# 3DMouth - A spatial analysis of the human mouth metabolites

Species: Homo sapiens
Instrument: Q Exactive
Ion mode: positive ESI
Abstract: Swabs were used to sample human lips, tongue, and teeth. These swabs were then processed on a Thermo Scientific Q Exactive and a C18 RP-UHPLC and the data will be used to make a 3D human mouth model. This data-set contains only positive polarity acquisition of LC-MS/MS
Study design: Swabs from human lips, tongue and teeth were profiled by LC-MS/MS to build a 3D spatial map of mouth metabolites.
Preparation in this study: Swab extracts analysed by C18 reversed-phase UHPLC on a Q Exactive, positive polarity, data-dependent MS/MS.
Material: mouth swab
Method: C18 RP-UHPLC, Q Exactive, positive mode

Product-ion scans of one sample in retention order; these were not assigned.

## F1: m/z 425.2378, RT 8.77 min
87.045:43  89.060:41  95.017:43  103.076:1000  104.079:51  147.049:32  147.102:127  163.061:74  167.055:82  181.071:217
207.087:130  225.047:44  299.061:58

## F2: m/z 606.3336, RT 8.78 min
89.060:65  91.058:106  103.076:1000  104.079:57  147.047:57  147.101:293  181.071:56  207.087:82  225.043:211  226.043:42
227.022:42  237.079:146  238.084:37  255.089:54  281.105:56  285.009:42  309.278:38  356.070:42

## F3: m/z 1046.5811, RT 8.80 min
89.060:53  95.016:32  103.076:1000  104.080:45  133.086:30  147.047:53  147.101:215  167.055:38  181.071:49  207.087:32
225.043:47  237.079:59  299.061:141  300.062:36

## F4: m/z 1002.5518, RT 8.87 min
89.060:45  95.016:31  103.076:1000  104.079:43  147.047:50  147.101:195  167.055:33  181.071:42  225.042:38  237.079:44
299.061:137

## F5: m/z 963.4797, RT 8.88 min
87.045:36  89.060:98  91.058:31  95.016:68  103.076:1000  104.079:52  133.086:55  147.047:94  147.101:216  225.043:47
299.061:43  963.479:758

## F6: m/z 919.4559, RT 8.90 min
87.044:40  89.060:105  91.058:31  95.016:50  103.076:1000  104.079:67  133.086:60  147.047:73  147.101:244  225.043:55
285.009:31  299.062:33  919.453:885

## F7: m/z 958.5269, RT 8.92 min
89.060:44  103.076:1000  104.079:47  147.047:45  147.101:217  167.055:31  181.071:40  207.087:35  225.043:46  237.079:46
299.061:133  300.062:34

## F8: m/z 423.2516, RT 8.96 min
103.076:620  116.972:348  158.995:295  173.011:575  174.990:790  177.008:466  181.054:227  185.011:242  189.006:925  191.004:227
191.023:241  203.021:332  341.198:302  359.208:1000  360.212:229  361.205:316  377.219:807  395.230:227

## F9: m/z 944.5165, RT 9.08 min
87.044:47  89.060:113  91.058:32  95.016:41  103.076:1000  104.079:48  115.075:36  117.091:44  133.086:61  147.047:90
147.101:236  149.045:53  167.055:161  191.073:35  225.043:56  237.079:32  299.061:189  300.062:52

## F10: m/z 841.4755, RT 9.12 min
87.045:41  89.060:104  91.058:45  95.016:67  103.076:1000  104.079:63  133.086:63  147.047:74  147.101:200  225.043:46
299.062:36

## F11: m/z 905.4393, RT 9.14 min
87.045:33  89.060:77  91.058:27  95.016:46  103.076:688  104.079:46  133.086:48  147.047:52  147.101:142  167.055:24
225.042:25  299.061:24  447.348:22  623.359:25  905.440:1000

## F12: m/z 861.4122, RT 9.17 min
87.044:22  89.060:67  91.058:21  95.016:46  103.076:553  104.079:43  117.091:17  133.086:36  147.047:50  147.101:111
167.055:19  191.074:20  225.043:19  299.061:24  579.335:48  861.413:1000

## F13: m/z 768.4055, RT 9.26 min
89.060:44  95.016:30  103.076:1000  104.079:50  115.075:35  147.047:97  147.101:240  149.045:42  159.101:32  167.055:133
181.071:31  191.073:38  207.087:40  225.042:56  237.079:71  299.061:146  300.062:34  311.097:48

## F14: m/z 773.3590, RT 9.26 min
87.044:16  89.060:46  91.058:20  95.016:45  103.076:451  104.079:30  133.086:23  145.068:17  147.047:54  147.101:97
167.055:15  189.094:14  195.050:16  225.043:18  285.010:14  299.061:17  491.282:29  773.360:1000

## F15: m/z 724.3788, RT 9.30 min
103.076:1000  104.079:48  115.076:37  147.101:248  149.045:38  167.055:109  181.071:36  207.086:57  225.043:51  237.079:90
251.112:32  281.105:31  299.061:111  300.062:32  311.097:70

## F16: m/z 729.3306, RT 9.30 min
87.044:10  89.060:31  91.058:11  95.016:19  103.076:225  104.079:16  133.086:15  145.068:8  147.047:26  147.101:46
148.105:7  167.055:9  225.043:12  299.060:9  447.257:25  729.333:1000

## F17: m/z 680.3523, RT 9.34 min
91.058:31  103.076:1000  104.079:50  147.101:307  149.045:32  167.055:95  181.071:50  207.087:75  225.043:48  237.079:113
255.089:38  281.105:31  299.061:99  311.098:66

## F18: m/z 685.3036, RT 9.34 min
87.045:11  89.060:33  91.058:15  95.016:27  103.076:247  104.079:16  133.086:20  145.068:12  147.047:25  147.101:46
167.056:8  189.095:8  195.051:10  225.042:19  285.009:9  309.278:14  403.230:32  685.307:1000

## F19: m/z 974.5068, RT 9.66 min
87.045:48  89.060:110  91.058:57  95.017:40  103.076:1000  104.079:50  115.077:42  117.091:40  133.086:50  147.047:117
147.101:260  167.055:78  191.073:43  225.043:45  237.079:37  239.095:201  240.096:39  299.061:125

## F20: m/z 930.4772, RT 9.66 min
87.045:33  89.060:89  91.058:54  95.016:44  103.076:1000  104.079:44  115.076:34  117.091:36  133.086:38  147.047:100
147.101:212  159.101:33  167.055:72  191.073:38  221.084:31  225.042:50  239.095:147  299.061:99

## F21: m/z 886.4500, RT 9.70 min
87.045:32  89.060:67  91.058:45  95.016:45  103.076:1000  104.080:48  115.075:35  133.086:33  147.047:111  147.101:226
159.101:32  167.055:62  191.073:47  195.050:34  225.043:47  237.083:47  239.095:150  299.061:97

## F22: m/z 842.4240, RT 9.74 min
87.045:30  89.060:53  91.058:49  95.016:40  103.076:1000  104.079:45  147.047:94  147.101:212  167.055:60  191.073:39
195.050:31  225.043:49  237.079:68  239.095:138  299.061:111  311.097:31

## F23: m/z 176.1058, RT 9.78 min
82.053:295  83.061:37  93.045:69  94.053:170  95.061:185  97.076:37  108.068:89  120.056:58  122.071:49  134.071:518
135.079:1000  136.074:41  136.086:98  137.082:33  149.082:33  153.089:65  161.082:80  176.106:623

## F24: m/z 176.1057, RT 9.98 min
82.053:322  83.061:42  93.045:82  94.053:212  95.061:216  108.068:100  110.072:37  120.056:60  122.071:56  134.071:565
135.079:1000  136.074:52  136.086:100  137.082:39  149.082:34  153.090:75  161.082:87  176.106:610

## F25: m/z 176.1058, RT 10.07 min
82.053:317  83.061:34  93.045:73  94.053:177  95.061:191  108.068:96  120.056:60  122.071:41  134.071:527  135.079:1000
136.074:43  136.084:80  153.089:71  161.082:83  176.106:657

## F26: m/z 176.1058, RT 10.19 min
82.053:296  83.061:33  93.045:66  94.053:181  95.061:179  108.068:94  110.072:31  120.056:62  122.071:46  134.071:519
135.079:1000  136.074:42  136.085:92  137.082:32  149.082:34  153.090:74  161.082:77  176.106:577

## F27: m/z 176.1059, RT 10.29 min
82.053:341  83.061:37  93.045:79  94.053:180  95.061:214  108.068:98  120.056:70  122.071:55  134.071:535  135.079:1000
136.074:41  136.086:100  137.082:34  148.087:34  149.082:34  153.089:72  161.082:90  176.106:646

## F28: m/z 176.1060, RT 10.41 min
82.053:272  83.061:37  93.045:71  94.053:196  95.061:155  108.068:93  110.072:31  120.056:56  122.071:47  134.071:545
135.079:1000  136.074:44  136.085:90  149.082:35  153.090:64  161.082:73  176.106:555

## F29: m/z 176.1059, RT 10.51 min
82.053:273  93.045:72  94.053:172  95.061:170  108.068:87  120.056:52  122.071:40  134.071:496  135.079:1000  136.074:37
136.086:87  149.082:30  153.090:70  161.082:67  176.106:567

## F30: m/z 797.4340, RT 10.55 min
87.045:37  89.060:136  91.058:65  95.017:86  103.076:1000  104.079:58  133.086:60  145.070:35  147.047:89  147.101:213
167.058:33  225.046:57  299.061:49

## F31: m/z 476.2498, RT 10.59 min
83.050:34  85.077:35  85.948:31  111.046:65  155.070:807  173.081:247  200.237:1000  201.243:203  217.109:59  231.075:35
235.129:32  277.083:39  389.189:133  397.843:38  433.206:552  434.220:202

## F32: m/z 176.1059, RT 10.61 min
82.053:352  83.061:32  93.045:71  94.053:194  95.061:194  108.068:99  110.072:30  120.056:62  122.071:42  134.071:518
135.079:1000  136.074:35  136.086:86  148.087:31  149.082:32  153.090:68  161.082:86  176.106:638

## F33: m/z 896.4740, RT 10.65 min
87.046:41  89.061:114  91.058:49  95.016:74  103.076:1000  104.080:50  117.092:31  133.088:61  145.070:32  147.047:62
147.101:195  225.046:61  299.061:55  359.034:30  447.357:36

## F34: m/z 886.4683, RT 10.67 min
87.045:37  89.060:111  91.059:45  95.016:78  103.076:1000  104.079:65  133.088:40  147.047:60  147.101:181  225.046:47
299.066:44

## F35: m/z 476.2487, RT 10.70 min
83.051:36  85.077:35  111.045:64  116.145:43  155.070:919  156.075:36  173.083:189  200.237:1000  201.240:297  217.110:186
307.111:39  338.278:36  389.186:83  433.207:464  434.216:126

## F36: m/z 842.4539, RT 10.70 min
87.045:39  89.060:112  91.059:39  95.016:75  103.076:1000  104.079:57  133.087:61  147.047:61  147.101:175  225.046:72
299.066:37

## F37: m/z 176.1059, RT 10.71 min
82.053:345  83.061:35  93.045:75  94.053:183  95.061:205  108.068:105  120.056:60  122.071:40  134.071:517  135.079:1000
136.074:38  136.085:79  148.087:30  153.089:73  161.082:79  176.106:604

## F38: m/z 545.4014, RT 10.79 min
200.237:1000  201.244:138  270.315:153

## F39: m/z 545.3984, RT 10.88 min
200.212:32  200.237:1000  201.241:143  270.315:292  271.319:59

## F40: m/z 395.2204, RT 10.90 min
116.972:589  130.160:368  131.002:275  158.997:271  173.011:651  174.992:867  175.007:236  177.008:491  189.005:999  191.024:294
195.070:251  330.825:273  331.177:1000  332.185:283  349.189:829  350.196:259  351.183:387  367.198:447

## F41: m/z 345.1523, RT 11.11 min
84.961:75  111.045:39  114.016:46  155.072:355  173.083:167  174.903:38  208.885:76  217.109:69  232.930:165  250.942:52
253.885:51  291.854:56  294.889:44  308.853:53  336.849:48  345.152:1000

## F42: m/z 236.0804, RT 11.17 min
84.961:63  111.046:67  155.070:386  159.069:58  163.027:207  169.933:306  173.083:96  181.041:67  183.912:187  193.098:94
201.923:156  203.939:201  213.922:1000  214.086:95  214.927:63  219.937:93  231.933:192  236.080:482

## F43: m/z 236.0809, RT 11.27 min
111.045:49  113.965:52  155.070:205  163.030:79  169.933:327  173.081:77  183.912:195  185.930:67  193.100:67  201.922:173
203.938:190  213.922:1000  214.086:77  214.927:81  219.933:81  226.897:60  231.933:156  236.080:186

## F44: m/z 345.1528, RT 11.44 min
84.961:50  111.045:48  153.838:37  155.072:353  173.083:162  217.109:93  265.303:43  322.867:86  345.152:1000

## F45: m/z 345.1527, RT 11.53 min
84.961:54  111.045:45  138.854:43  155.072:262  173.083:213  217.110:61  220.886:45  232.772:47  294.872:184  322.863:372
345.152:1000

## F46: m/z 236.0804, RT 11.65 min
155.070:131  163.030:63  169.933:292  173.083:42  183.912:144  185.930:48  193.100:42  201.922:179  203.938:166  213.894:31
213.923:1000  214.089:30  214.926:73  219.933:69  231.933:152  236.080:191

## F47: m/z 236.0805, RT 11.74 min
111.045:38  155.070:156  163.028:60  169.933:313  173.083:45  183.912:167  185.930:49  193.100:50  201.922:160  203.938:181
213.893:40  213.922:1000  214.085:66  214.926:83  219.933:77  231.933:145  236.080:164

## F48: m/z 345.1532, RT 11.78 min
155.070:272  173.083:154  294.872:163  322.863:336  323.871:48  345.152:1000

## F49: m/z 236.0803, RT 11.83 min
111.045:33  155.072:149  163.028:78  169.933:347  173.083:56  183.915:164  185.930:59  193.100:49  201.923:164  203.941:173
213.893:38  213.922:1000  214.086:70  214.926:88  219.936:48  231.933:173  236.080:206

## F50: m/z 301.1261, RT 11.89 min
84.961:67  90.118:47  155.071:88  206.889:75  224.900:51  245.811:55  251.889:236  267.897:67  269.855:57  277.870:70
301.125:1000

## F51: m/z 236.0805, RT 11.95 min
111.046:40  155.070:186  163.028:82  169.933:304  170.934:33  173.081:59  183.912:165  185.931:57  193.100:46  201.923:192
203.938:196  213.922:1000  214.088:52  214.923:84  219.934:68  231.933:183  236.080:182

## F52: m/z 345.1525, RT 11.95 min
79.061:48  84.961:42  111.046:41  155.029:44  155.072:304  173.041:51  173.082:99  222.235:51  228.825:44  294.874:76
312.866:49  322.869:272  345.151:1000
